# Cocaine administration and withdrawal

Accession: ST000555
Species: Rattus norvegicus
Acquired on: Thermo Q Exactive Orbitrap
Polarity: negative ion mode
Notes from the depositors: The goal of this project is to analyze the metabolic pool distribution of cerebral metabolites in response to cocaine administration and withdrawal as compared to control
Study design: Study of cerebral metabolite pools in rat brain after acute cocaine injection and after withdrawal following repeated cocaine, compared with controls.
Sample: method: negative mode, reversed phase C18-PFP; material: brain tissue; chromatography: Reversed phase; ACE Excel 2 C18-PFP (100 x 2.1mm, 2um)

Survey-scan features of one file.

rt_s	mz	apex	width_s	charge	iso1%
347	564.4	3.0e4	2	1	36
347	685.8	2.6e4	2	-	-
347	501.4	1.9e4	3	-	-
347	433.3	1.8e4	2	-	-
347	601.6	1.8e4	3	-	-
347	905.5	1.6e4	3	-	-
347	171.1	1.3e4	12	-	-
347	914.2	1.3e4	3	-	-
347	870.6	1.3e4	5	-	-
347	554.6	7.4e3	5	-	-
347	742.6	7.3e3	4	-	-
347	448.5	7.0e3	3	-	-
347	703.6	6.2e3	5	-	-
348	406.4	2.7e4	4	-	-
348	534.6	2.1e4	7	-	-
348	374.4	1.6e4	3	-	-
348	421.1	1.6e4	3	-	-
348	879.2	1.5e4	2	-	-
348	918.2	1.5e4	3	-	-
348	751.4	1.2e4	2	-	-
348	699.1	1.0e4	5	1	72
348	698.3	8.7e3	10	-	-
348	271.1	8.0e3	3	-	-
348	767.6	6.0e3	3	-	-
348	265.3	6.0e3	2	-	-
348	826.9	5.9e3	5	-	-
348	637.2	5.8e3	5	-	-
348	899.7	1.8e4	4	-	-
348	239.3	1.5e4	3	-	-
348	917.8	1.5e4	2	-	-
348	356.6	1.4e4	4	-	-
348	973.0	1.3e4	2	-	-
348	706.6	1.2e4	5	-	-
348	917.3	1.2e4	13	-	-
348	708.6	1.2e4	9	-	-
348	818.2	1.1e4	3	-	-
348	684.5	9.2e3	3	-	-
348	824.0	9.0e3	1	-	-
348	964.8	8.5e3	4	-	-
348	437.4	8.4e3	7	-	-
348	373.0	7.7e3	5	-	-
348	838.5	7.7e3	5	1	73
349	459.5	4.1e4	3	1	34
349	820.6	2.7e4	4	1	30
349	883.3	2.4e4	7	-	-
349	897.0	1.9e4	4	-	-
349	929.4	1.6e4	5	-	-
349	731.6	1.2e4	10	-	-
349	951.1	1.1e4	5	-	-
349	989.0	1.1e4	5	-	-
349	604.6	9.6e3	3	-	-
349	927.2	9.6e3	6	-	-
349	908.2	8.6e3	3	-	-
349	947.8	7.3e3	2	-	-
349	313.4	7.0e3	3	-	-
349	642.4	6.6e3	6	-	-
349	963.7	6.2e3	3	-	-
349	730.6	6.1e3	2	-	-
349	819.6	3.0e4	6	1	61
349	671.5	1.0e4	2	-	-
349	921.0	8.9e3	5	-	-
349	956.8	8.7e3	7	-	-
349	783.5	8.4e3	3	-	-
349	228.8	7.4e3	4	-	-
349	361.4	7.3e3	5	-	-
349	933.5	6.8e3	2	-	-
349	606.8	1.7e4	5	-	-
349	931.3	1.6e4	3	-	-
349	919.2	1.6e4	8	-	-
349	883.8	1.5e4	3	-	-
349	985.0	1.0e4	6	-	-
349	797.1	9.9e3	9	-	-
349	665.6	8.0e3	5	-	-
349	712.7	7.4e3	5	-	-
349	734.5	7.3e3	3	-	-
349	621.3	6.7e3	5	-	-
349	480.6	6.5e3	3	-	-
349	869.3	6.4e3	5	-	-
350	944.2	2.6e4	3	-	-
350	793.8	1.8e4	3	-	-
350	853.7	1.7e4	4	-	-
350	943.2	1.5e4	3	-	-
350	979.8	1.3e4	4	-	-
350	379.3	1.2e4	2	1	41
350	850.2	1.1e4	9	-	-
350	644.2	1.1e4	3	-	-
350	684.9	1.1e4	6	-	-
350	971.9	9.8e3	4	-	-
350	906.1	7.9e3	9	-	-
350	724.5	7.9e3	3	-	-
350	733.6	7.5e3	7	-	-
350	805.5	7.1e3	6	-	-
350	754.6	6.2e3	11	-	-
350	383.0	4.4e4	2	1	22
350	370.8	3.1e4	2	1	24
350	915.4	2.9e4	4	1	68
350	630.4	2.7e4	3	-	-
350	349.8	2.3e4	4	-	-
350	897.7	2.2e4	2	-	-
350	273.2	2.2e4	3	-	-
350	227.3	2.0e4	3	-	-
350	939.3	1.7e4	9	1	82
350	568.1	1.6e4	3	-	-
350	782.5	1.4e4	3	-	-
350	885.6	1.2e4	7	-	-
350	584.4	1.0e4	4	-	-
350	879.5	1.0e4	3	-	-
350	954.1	9.8e3	9	-	-
350	785.8	8.9e3	5	-	-
350	449.4	8.0e3	3	-	-
350	201.1	6.6e3	28	-	-
350	775.7	6.2e3	5	-	-
350	739.6	6.1e3	3	-	-
350	997.1	5.8e3	6	-	-
350	745.7	5.7e3	9	-	-
351	316.2	3.7e4	6	-	-
351	556.2	3.6e4	3	1	35
351	882.7	3.3e4	9	-	-
351	326.8	3.1e4	2	-	-
351	846.1	2.7e4	3	-	-
351	397.2	2.6e4	4	-	-
351	896.8	2.1e4	6	-	-
351	677.1	1.9e4	9	-	-
351	398.4	1.7e4	5	-	-
351	845.1	1.4e4	5	-	-
351	994.4	1.2e4	3	-	-
351	808.1	1.2e4	5	-	-
351	962.5	1.2e4	5	-	-
351	762.6	1.1e4	5	-	-
351	369.3	1.1e4	3	-	-
351	443.4	9.6e3	2	-	-
351	821.4	9.0e3	12	-	-
351	669.6	8.5e3	8	-	-
351	247.2	7.3e3	11	-	-
351	842.5	7.2e3	9	-	-
351	274.3	7.2e3	2	-	-
351	491.3	6.6e3	4	-	-
351	999.6	6.2e3	6	-	-
351	801.7	5.9e3	2	-	-
351	824.7	5.7e3	6	-	-
351	902.2	3.9e4	13	-	-
351	958.0	1.8e4	8	-	-
351	786.5	1.8e4	10	-	-
351	173.0	1.8e4	20	-	-
351	555.5	1.1e4	4	-	-
351	607.5	1.0e4	4	-	-
351	986.9	1.0e4	5	-	-
351	680.7	9.4e3	4	-	-
351	950.4	8.1e3	3	-	-
351	750.6	6.3e3	5	-	-
351	565.7	6.2e3	5	-	-
351	411.4	5.9e3	5	-	-
351	440.3	5.7e3	7	-	-
352	946.1	1.8e4	8	1	58
352	981.9	1.5e4	8	1	60
352	942.2	1.4e4	7	-	-
352	519.6	1.3e4	4	1	41
352	631.2	1.2e4	3	-	-
352	341.2	1.1e4	2	-	-
352	990.2	1.0e4	9	-	-
352	855.6	1.0e4	1	-	-
352	577.7	9.9e3	4	1	55
352	423.1	8.8e3	3	-	-
352	933.2	8.6e3	4	1	79
352	783.7	8.4e3	4	-	-
352	442.6	8.0e3	2	-	-
352	840.8	7.6e3	6	-	-
352	764.5	7.6e3	4	-	-
352	265.2	7.4e3	4	-	-
352	448.4	7.2e3	2	-	-
352	804.6	6.5e3	8	-	-
352	907.0	6.4e3	3	-	-
352	781.8	5.6e3	4	-	-
352	938.2	2.3e4	8	-	-
352	772.4	1.5e4	2	-	-
352	692.7	1.3e4	7	-	-
352	808.6	1.1e4	7	-	-
352	973.5	1.0e4	3	-	-
352	429.2	6.5e3	11	-	-
352	438.7	6.2e3	3	-	-
352	701.9	5.8e3	5	-	-
352	794.2	3.0e4	13	1	54
352	904.4	2.7e4	12	1	70
352	864.3	2.7e4	7	-	-
352	773.6	1.9e4	10	-	-
352	891.7	1.3e4	3	-	-
352	955.3	1.0e4	7	1	68
352	911.2	1.0e4	2	-	-
352	962.1	9.0e3	9	-	-
352	964.3	6.6e3	2	-	-
352	705.6	6.4e3	4	-	-
353	958.4	3.4e4	3	-	-
353	945.0	2.4e4	10	-	-
353	660.5	2.3e4	6	-	-
353	677.5	2.0e4	4	-	-
353	923.9	1.6e4	6	-	-
353	892.5	1.4e4	10	-	-
353	899.3	1.4e4	2	1	62
353	909.2	1.2e4	7	-	-
353	787.5	1.1e4	7	-	-
353	643.5	9.3e3	7	-	-
353	85.0	9.3e3	19	-	-
353	936.1	8.8e3	3	-	-
353	610.2	8.2e3	4	-	-
353	228.6	8.2e3	3	-	-
353	807.3	7.7e3	5	-	-
353	352.5	6.5e3	3	-	-
353	944.0	2.2e4	23	-	-
353	788.7	1.5e4	2	-	-
353	928.5	1.4e4	7	-	-
353	709.1	1.4e4	5	-	-
353	682.0	1.1e4	6	-	-
353	792.7	1.0e4	14	-	-
353	620.7	8.8e3	4	-	-
353	492.5	8.0e3	4	-	-
353	763.4	5.8e3	4	-	-
354	836.5	2.1e4	13	-	-
354	940.0	1.4e4	3	-	-
354	969.0	1.1e4	11	1	95
354	895.7	1.1e4	6	-	-
354	953.1	1.0e4	10	-	-
354	348.5	7.7e3	9	-	-
354	907.6	7.5e3	6	-	-
354	606.1	2.3e4	2	-	-
354	913.7	2.0e4	4	-	-
354	679.4	1.7e4	14	-	-
354	971.3	1.4e4	6	-	-
354	927.2	1.4e4	4	-	-
354	865.2	1.4e4	7	1	77
354	752.7	1.2e4	4	-	-
354	525.4	9.2e3	3	-	-
354	678.3	8.8e3	8	-	-
354	946.9	8.7e3	11	1	92
354	977.7	8.6e3	4	-	-
354	686.3	8.2e3	3	-	-
354	868.4	8.1e3	5	-	-
354	997.3	7.5e3	8	-	-
354	527.6	7.2e3	3	-	-
354	996.3	7.1e3	3	-	-
354	521.4	6.1e3	4	-	-
354	621.1	5.5e3	3	-	-
355	958.9	1.9e4	7	-	-
355	965.4	1.8e4	4	-	-
355	654.5	1.1e4	7	-	-
355	918.0	9.0e3	5	-	-
355	668.7	6.4e3	6	-	-
355	151.1	5.7e3	11	-	-
355	324.4	5.7e3	6	-	-
355	284.4	3.7e4	5	-	-
355	369.4	2.4e4	4	-	-
355	924.4	2.4e4	7	-	-
355	329.3	2.2e4	10	-	-
355	400.1	2.0e4	4	-	-
355	665.8	1.6e4	3	-	-
355	550.6	1.3e4	9	-	-
355	688.1	1.2e4	2	-	-
355	729.7	1.2e4	12	-	-
355	603.9	1.1e4	2	-	-
355	936.5	1.0e4	3	-	-
355	656.4	8.8e3	5	-	-
355	551.6	8.7e3	4	-	-
355	466.4	8.1e3	3	-	-
355	941.3	7.9e3	5	-	-
355	800.5	6.2e3	5	-	-
355	508.6	6.2e3	4	-	-
355	602.9	5.9e3	5	-	-
355	431.2	5.5e3	4	-	-
356	952.1	1.9e4	9	-	-
356	714.7	1.8e4	7	-	-
356	978.7	1.6e4	3	-	-
356	926.5	1.4e4	4	-	-
356	967.9	1.4e4	15	-	-
356	670.7	1.4e4	3	-	-
356	935.9	1.3e4	5	-	-
356	607.1	1.2e4	7	-	-
356	852.7	9.7e3	6	-	-
356	984.0	8.7e3	6	-	-
356	830.1	8.3e3	4	-	-
356	618.7	6.7e3	10	-	-
356	394.2	6.7e3	3	-	-
356	462.4	6.1e3	3	-	-
356	377.2	2.7e4	3	-	-
356	583.1	2.2e4	5	-	-
356	382.4	1.9e4	2	-	-
356	241.3	1.8e4	3	-	-
356	761.6	1.7e4	19	-	-
356	882.2	1.7e4	4	-	-
356	811.7	1.4e4	12	-	-
356	774.6	1.3e4	7	1	52
356	943.1	1.2e4	6	-	-
356	911.6	1.2e4	5	-	-
356	693.6	1.1e4	6	-	-
356	935.0	1.0e4	8	-	-
356	566.5	9.4e3	5	-	-
356	354.5	9.3e3	4	-	-
356	669.6	9.0e3	7	-	-
356	601.3	8.4e3	1	-	-
356	135.1	8.3e3	2	-	-
356	704.8	8.2e3	6	-	-
356	983.2	8.0e3	2	-	-
356	323.2	7.6e3	3	-	-
356	797.2	6.6e3	4	-	-
356	909.4	6.5e3	3	-	-
356	770.4	6.3e3	3	-	-
356	858.6	3.1e4	3	-	-
356	639.8	2.4e4	2	1	41
356	540.3	2.2e4	3	-	-
356	676.7	1.8e4	3	-	-
356	609.1	1.7e4	6	1	48
356	837.6	1.7e4	8	-	-
356	658.3	1.5e4	2	-	-
356	657.3	1.5e4	3	-	-
356	606.7	1.3e4	3	-	-
356	819.5	1.1e4	2	-	-
356	630.7	1.0e4	4	-	-
356	854.6	9.0e3	4	-	-
356	867.4	8.1e3	9	-	-
356	585.5	7.9e3	3	-	-
356	893.5	7.7e3	5	-	-
356	687.1	7.6e3	4	-	-
356	531.4	7.6e3	2	-	-
356	828.8	6.7e3	2	-	-
356	249.2	6.3e3	5	-	-
357	432.9	3.9e4	2	1	29
357	578.0	2.5e4	2	-	-
357	309.3	2.4e4	3	-	-
357	903.3	2.3e4	11	-	-
357	341.3	1.9e4	3	1	28
357	885.1	1.6e4	6	-	-
357	919.6	1.4e4	8	-	-
357	530.2	1.3e4	3	-	-
357	923.1	1.3e4	5	-	-
357	641.7	1.1e4	3	-	-
357	747.1	8.3e3	4	-	-
357	507.5	7.9e3	10	-	-
357	553.4	6.7e3	6	-	-
357	798.8	6.6e3	4	-	-
357	430.3	5.8e3	4	-	-
357	847.4	1.8e4	4	-	-
357	912.3	1.6e4	5	-	-
357	909.9	1.5e4	5	-	-
357	577.4	1.4e4	3	-	-
357	879.5	1.3e4	6	-	-
357	310.3	1.1e4	2	-	-
357	401.3	1.1e4	2	-	-
357	691.4	8.7e3	4	-	-
357	476.4	7.1e3	4	-	-
357	769.5	6.3e3	6	-	-
357	963.4	6.2e3	7	-	-
357	895.6	6.0e3	2	-	-
357	768.6	5.7e3	7	-	-
358	649.7	3.0e4	33	-	-
358	897.2	2.8e4	9	-	-
358	732.5	2.8e4	3	-	-
358	772.0	1.6e4	2	-	-
358	886.3	1.6e4	2	-	-
358	541.5	1.1e4	4	-	-
358	620.7	1.1e4	2	-	-
358	565.6	1.1e4	3	-	-
358	695.2	9.6e3	4	-	-
358	693.9	7.6e3	3	-	-
358	722.9	7.0e3	7	-	-
358	493.5	6.6e3	7	-	-
358	813.0	6.2e3	7	-	-
358	900.6	2.4e4	5	-	-
358	685.8	1.1e4	2	-	-
358	782.7	1.0e4	5	-	-
358	520.9	6.9e3	5	-	-
358	181.0	6.6e3	2	-	-
359	987.2	1.9e4	3	-	-
359	251.1	1.1e4	11	-	-
359	696.1	1.1e4	3	-	-
359	976.2	3.1e4	5	-	-
359	891.5	2.6e4	6	-	-
359	988.2	2.5e4	2	-	-
359	990.3	2.4e4	6	-	-
359	405.4	1.4e4	3	-	-
359	994.1	1.1e4	8	-	-
359	725.8	9.6e3	5	-	-
359	999.0	8.0e3	4	-	-
359	745.5	6.4e3	4	-	-
359	877.4	4.0e4	17	-	-
359	394.5	2.4e4	2	-	-
359	990.8	2.1e4	5	1	52
359	115.0	1.9e4	48	-	-
359	708.7	1.7e4	8	-	-
359	754.6	1.6e4	2	1	44
359	807.4	1.6e4	2	-	-
359	773.0	1.5e4	2	-	-
359	733.5	1.4e4	3	1	46
359	909.2	1.3e4	7	-	-
359	335.4	1.2e4	3	-	-
359	743.8	1.2e4	5	1	60
359	336.5	9.8e3	4	-	-
359	291.4	9.0e3	2	-	-
359	700.4	8.1e3	3	1	64
359	788.1	7.2e3	4	-	-
360	535.6	3.3e4	4	1	42
360	980.9	2.9e4	5	-	-
360	419.3	2.1e4	4	-	-
